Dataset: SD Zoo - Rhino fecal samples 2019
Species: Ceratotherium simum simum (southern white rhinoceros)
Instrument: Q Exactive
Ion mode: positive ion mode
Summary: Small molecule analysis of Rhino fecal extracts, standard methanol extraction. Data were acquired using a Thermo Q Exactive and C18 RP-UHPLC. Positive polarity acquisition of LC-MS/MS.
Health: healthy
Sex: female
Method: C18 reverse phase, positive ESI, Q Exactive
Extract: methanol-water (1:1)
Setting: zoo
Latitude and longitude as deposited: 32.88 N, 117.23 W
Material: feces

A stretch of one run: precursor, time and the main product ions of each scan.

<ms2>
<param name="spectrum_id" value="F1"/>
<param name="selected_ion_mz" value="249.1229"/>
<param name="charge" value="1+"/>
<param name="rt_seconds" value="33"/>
<mz_array>249.1232 234.0994 231.0746 200.9447 163.0870 118.0859 101.0596 84.0810 83.0489 79.9911 68.9075</mz_array>
<intensity_array>1000 127 148 58 71 77 117 107 77 61 49</intensity_array>
</ms2>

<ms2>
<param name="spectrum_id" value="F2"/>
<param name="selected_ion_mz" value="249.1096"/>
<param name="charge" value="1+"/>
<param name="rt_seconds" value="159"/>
<mz_array>249.1092 231.0532 216.8076 213.0430 203.0586 184.1196 176.0450 105.0705 95.1068</mz_array>
<intensity_array>1000 481 50 151 61 53 59 49 44</intensity_array>
</ms2>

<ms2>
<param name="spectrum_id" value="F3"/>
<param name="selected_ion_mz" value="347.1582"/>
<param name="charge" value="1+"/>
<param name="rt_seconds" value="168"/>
<mz_array>347.1565 311.0907 265.0847 247.1452 237.0915 204.0625 200.8989 160.0967 148.1652 105.1219 52.8954</mz_array>
<intensity_array>1000 527 217 70 81 288 65 315 68 58 50</intensity_array>
</ms2>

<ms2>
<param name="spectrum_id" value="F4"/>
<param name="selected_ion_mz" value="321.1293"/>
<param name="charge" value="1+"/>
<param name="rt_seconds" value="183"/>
<mz_array>321.1305 303.1316 298.0682 229.9032 100.1027 67.9380</mz_array>
<intensity_array>1000 159 65 59 71 55</intensity_array>
</ms2>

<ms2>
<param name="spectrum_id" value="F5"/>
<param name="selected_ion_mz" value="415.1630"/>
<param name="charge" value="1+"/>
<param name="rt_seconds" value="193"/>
<mz_array>415.1633 264.0845 263.0799 246.0724 245.0693 227.0586 209.0472</mz_array>
<intensity_array>256 24 552 40 1000 275 26</intensity_array>
</ms2>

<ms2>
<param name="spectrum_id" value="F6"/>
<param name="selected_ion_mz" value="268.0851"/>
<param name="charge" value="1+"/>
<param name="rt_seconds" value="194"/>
<mz_array>264.0828 263.0800 249.0910 246.0721 245.0692 227.0588 221.0951 209.0482 189.0431 171.0328 147.0439 145.0645 123.0434 107.0489</mz_array>
<intensity_array>25 435 60 55 1000 476 49 64 40 87 33 41 28 132</intensity_array>
</ms2>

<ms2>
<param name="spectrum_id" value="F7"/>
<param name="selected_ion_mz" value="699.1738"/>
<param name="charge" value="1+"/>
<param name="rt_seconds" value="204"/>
<mz_array>610.5449 503.8348 388.0792 387.0748 370.0681 369.0639 344.0867 343.0846 325.0737 299.0956 249.0425 174.0757 91.8693</mz_array>
<intensity_array>38 39 118 998 102 1000 68 448 374 41 107 31 67</intensity_array>
</ms2>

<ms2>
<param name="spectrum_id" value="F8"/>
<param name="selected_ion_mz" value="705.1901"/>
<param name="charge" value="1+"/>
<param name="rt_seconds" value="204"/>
<mz_array>513.4337 376.0841 375.0801 355.0737 331.0908 324.2567 295.0937 267.8246 262.1026 139.9445 55.0786</mz_array>
<intensity_array>66 104 1000 79 139 58 89 63 56 67 50</intensity_array>
</ms2>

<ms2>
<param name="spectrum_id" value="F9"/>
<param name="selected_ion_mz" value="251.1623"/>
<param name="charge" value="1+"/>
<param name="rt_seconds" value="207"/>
<mz_array>251.1613 233.1177 229.0760 205.1196 193.0831 191.1425 173.1299 163.0370 109.0648 107.0854 107.0490 81.0700 81.0338 67.0544</mz_array>
<intensity_array>1000 79 95 74 164 64 64 69 86 74 113 79 67 66</intensity_array>
</ms2>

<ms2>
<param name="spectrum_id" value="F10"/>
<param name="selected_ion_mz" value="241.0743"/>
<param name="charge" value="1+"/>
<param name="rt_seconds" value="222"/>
<mz_array>241.0735 229.0741 223.0615 213.0905 211.0633 203.0585 185.0479 173.0454 167.0376 121.1003 119.0492 109.1016 56.9652</mz_array>
<intensity_array>1000 39 185 51 111 255 199 31 30 30 57 31 84</intensity_array>
</ms2>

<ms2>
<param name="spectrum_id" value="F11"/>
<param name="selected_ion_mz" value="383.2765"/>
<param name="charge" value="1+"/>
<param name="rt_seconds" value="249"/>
<mz_array>383.2787 300.2070 123.0413 121.0794</mz_array>
<intensity_array>1000 62 108 60</intensity_array>
</ms2>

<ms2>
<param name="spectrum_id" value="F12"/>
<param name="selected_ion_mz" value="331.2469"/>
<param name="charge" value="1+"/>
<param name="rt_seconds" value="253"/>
<mz_array>327.1715 316.0564 315.0504 270.0511 189.9195 136.1683 80.9688</mz_array>
<intensity_array>179 474 1000 194 211 188 162</intensity_array>
</ms2>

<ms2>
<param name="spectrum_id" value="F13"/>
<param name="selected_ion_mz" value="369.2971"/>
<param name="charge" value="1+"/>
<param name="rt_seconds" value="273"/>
<mz_array>369.2967 309.2210 262.9455 260.0423 252.1742 209.0789 137.0572 123.0415 86.0896 65.0182</mz_array>
<intensity_array>1000 52 58 52 48 113 50 119 50 39</intensity_array>
</ms2>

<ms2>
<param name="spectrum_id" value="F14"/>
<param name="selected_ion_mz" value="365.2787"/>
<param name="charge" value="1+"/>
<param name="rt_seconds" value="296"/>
<mz_array>307.2715 262.2133 240.2321 126.0522 124.0255 68.0369</mz_array>
<intensity_array>1000 720 403 770 157 124</intensity_array>
</ms2>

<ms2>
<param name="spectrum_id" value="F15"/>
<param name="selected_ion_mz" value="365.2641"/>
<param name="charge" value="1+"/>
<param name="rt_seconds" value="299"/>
<mz_array>365.2668 193.0825 173.6172 160.4223 72.3520 68.4971 50.6595</mz_array>
<intensity_array>1000 75 60 55 59 57 45</intensity_array>
</ms2>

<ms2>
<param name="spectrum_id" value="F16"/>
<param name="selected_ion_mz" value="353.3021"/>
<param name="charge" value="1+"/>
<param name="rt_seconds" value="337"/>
<mz_array>353.3017 237.1113 123.0416 116.9943 107.8775 64.9994 63.0211 56.0382 54.8992 50.9436</mz_array>
<intensity_array>1000 99 191 57 84 53 48 51 51 44</intensity_array>
</ms2>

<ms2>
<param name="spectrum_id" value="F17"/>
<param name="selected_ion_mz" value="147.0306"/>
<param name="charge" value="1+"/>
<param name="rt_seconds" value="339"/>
<mz_array>147.0308 142.0253 124.0148 123.9642 122.0191 119.0855 97.0075</mz_array>
<intensity_array>41 120 1000 112 58 22 48</intensity_array>
</ms2>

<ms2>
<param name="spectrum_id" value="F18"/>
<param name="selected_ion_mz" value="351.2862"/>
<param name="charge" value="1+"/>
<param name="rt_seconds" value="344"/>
<mz_array>351.2867 293.1351 285.2486 206.2424 123.0415 57.0280</mz_array>
<intensity_array>1000 107 43 38 71 30</intensity_array>
</ms2>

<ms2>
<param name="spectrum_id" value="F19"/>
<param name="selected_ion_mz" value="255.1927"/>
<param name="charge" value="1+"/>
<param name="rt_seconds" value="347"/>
<mz_array>255.1924 250.9389 232.9286 220.8879 204.9320 181.0839 123.0412 110.8540 89.0124</mz_array>
<intensity_array>1000 65 134 49 59 57 91 46 46</intensity_array>
</ms2>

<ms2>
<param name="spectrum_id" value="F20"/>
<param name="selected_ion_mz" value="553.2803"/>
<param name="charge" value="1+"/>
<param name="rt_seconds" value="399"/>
<mz_array>553.2812 523.2685 250.0762 144.0667</mz_array>
<intensity_array>1000 203 61 61</intensity_array>
</ms2>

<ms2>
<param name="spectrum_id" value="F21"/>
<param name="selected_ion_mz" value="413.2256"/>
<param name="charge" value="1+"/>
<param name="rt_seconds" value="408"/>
<mz_array>346.2403 345.2369 209.0787 123.0413 116.8460 109.1009 59.0153</mz_array>
<intensity_array>133 1000 95 171 73 80 58</intensity_array>
</ms2>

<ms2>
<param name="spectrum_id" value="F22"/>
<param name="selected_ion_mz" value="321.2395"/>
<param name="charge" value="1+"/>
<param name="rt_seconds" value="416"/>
<mz_array>321.2393 321.2069 321.1671 321.1300</mz_array>
<intensity_array>1000 49 107 148</intensity_array>
</ms2>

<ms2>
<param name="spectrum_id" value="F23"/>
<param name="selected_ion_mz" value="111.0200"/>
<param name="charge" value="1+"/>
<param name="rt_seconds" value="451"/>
<mz_array>98.0071 97.0094 96.0092 95.0490 93.0697 89.0016 88.0041 87.0039 83.0855 83.0603 77.9988 72.9373 70.9420 55.0547</mz_array>
<intensity_array>52 285 169 37 91 60 441 1000 31 31 75 38 39 78</intensity_array>
</ms2>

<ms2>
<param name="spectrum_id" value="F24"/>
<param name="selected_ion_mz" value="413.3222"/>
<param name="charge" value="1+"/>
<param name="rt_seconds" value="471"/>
<mz_array>413.3226 401.8437 256.9660 227.0084 209.0779 196.8598 184.0191 123.0414 119.8717 117.0928</mz_array>
<intensity_array>1000 55 59 62 122 58 51 148 53 49</intensity_array>
</ms2>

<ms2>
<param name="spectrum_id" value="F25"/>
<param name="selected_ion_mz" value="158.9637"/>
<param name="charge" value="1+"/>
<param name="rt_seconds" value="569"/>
<mz_array>102.0912 90.9765 86.9932</mz_array>
<intensity_array>108 1000 56</intensity_array>
</ms2>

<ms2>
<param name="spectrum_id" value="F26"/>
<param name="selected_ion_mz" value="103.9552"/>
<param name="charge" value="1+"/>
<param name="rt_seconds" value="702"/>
<mz_array>88.3571 68.7123 68.4513 63.5305 62.9293 61.8129 58.2473 57.0340 51.6112 50.5754</mz_array>
<intensity_array>87 63 63 65 1000 74 54 54 49 54</intensity_array>
</ms2>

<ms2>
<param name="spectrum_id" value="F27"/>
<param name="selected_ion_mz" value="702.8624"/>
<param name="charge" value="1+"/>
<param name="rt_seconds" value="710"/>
<mz_array>653.4731 623.3222 492.4387 430.9210 362.9266 294.9368 226.9513 158.9640 90.9765</mz_array>
<intensity_array>22 20 21 28 128 24 1000 599 433</intensity_array>
</ms2>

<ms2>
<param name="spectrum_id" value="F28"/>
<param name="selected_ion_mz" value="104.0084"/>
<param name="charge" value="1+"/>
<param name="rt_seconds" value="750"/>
<mz_array>99.0031 97.0075 84.9597 78.9971 60.9868</mz_array>
<intensity_array>54 1000 39 187 68</intensity_array>
</ms2>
